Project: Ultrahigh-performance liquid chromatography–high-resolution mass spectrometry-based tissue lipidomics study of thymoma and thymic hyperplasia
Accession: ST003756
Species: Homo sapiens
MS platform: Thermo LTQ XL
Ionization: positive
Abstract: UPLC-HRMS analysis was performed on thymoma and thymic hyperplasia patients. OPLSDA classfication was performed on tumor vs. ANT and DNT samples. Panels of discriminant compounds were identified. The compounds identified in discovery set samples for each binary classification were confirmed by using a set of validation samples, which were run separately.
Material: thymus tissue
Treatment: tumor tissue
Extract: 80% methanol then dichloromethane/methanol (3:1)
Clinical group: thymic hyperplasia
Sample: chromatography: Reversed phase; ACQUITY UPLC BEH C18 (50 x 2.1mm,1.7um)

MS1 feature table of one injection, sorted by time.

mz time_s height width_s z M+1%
494.564 876 6.1e3 48 - -
830.688 876 5.9e3 17 - -
380.316 876 5.4e3 14 - -
770.650 876 5.2e3 18 - -
766.618 876 5.0e3 9 - -
795.652 876 4.6e3 17 - -
738.586 877 1.3e4 43 - -
522.595 877 1.1e4 48 - -
904.714 877 8.0e3 16 1 68
174.055 877 6.1e3 37 - -
924.785 877 5.2e3 26 - -
640.586 878 3.0e4 8 1 36
792.670 878 2.4e4 42 - -
1046.792 878 1.2e4 44 - -
645.541 878 1.2e4 7 1 40
442.399 878 6.8e3 19 - -
596.596 878 6.4e3 38 - -
661.514 878 6.3e3 7 - -
432.237 878 5.7e3 80 - -
741.642 878 5.6e3 26 - -
772.618 878 5.0e3 20 - -
186.149 878 4.7e3 27 - -
1000.786 878 4.7e3 34 - -
393.290 878 4.5e3 9 - -
758.605 879 4.4e4 9 1 39
619.526 879 1.8e4 17 1 45
685.434 879 8.8e3 36 1 34
732.590 879 8.6e3 9 1 58
223.149 879 7.7e3 55 - -
739.626 879 7.0e3 58 - -
960.750 879 6.9e3 30 - -
385.337 879 6.8e3 6 - -
1002.864 879 6.6e3 17 1 63
831.692 879 6.1e3 14 - -
997.310 879 6.0e3 9 - -
800.072 879 5.9e3 9 - -
740.648 879 5.9e3 8 - -
720.631 879 5.5e3 41 - -
827.634 879 5.3e3 11 - -
820.701 879 5.1e3 27 - -
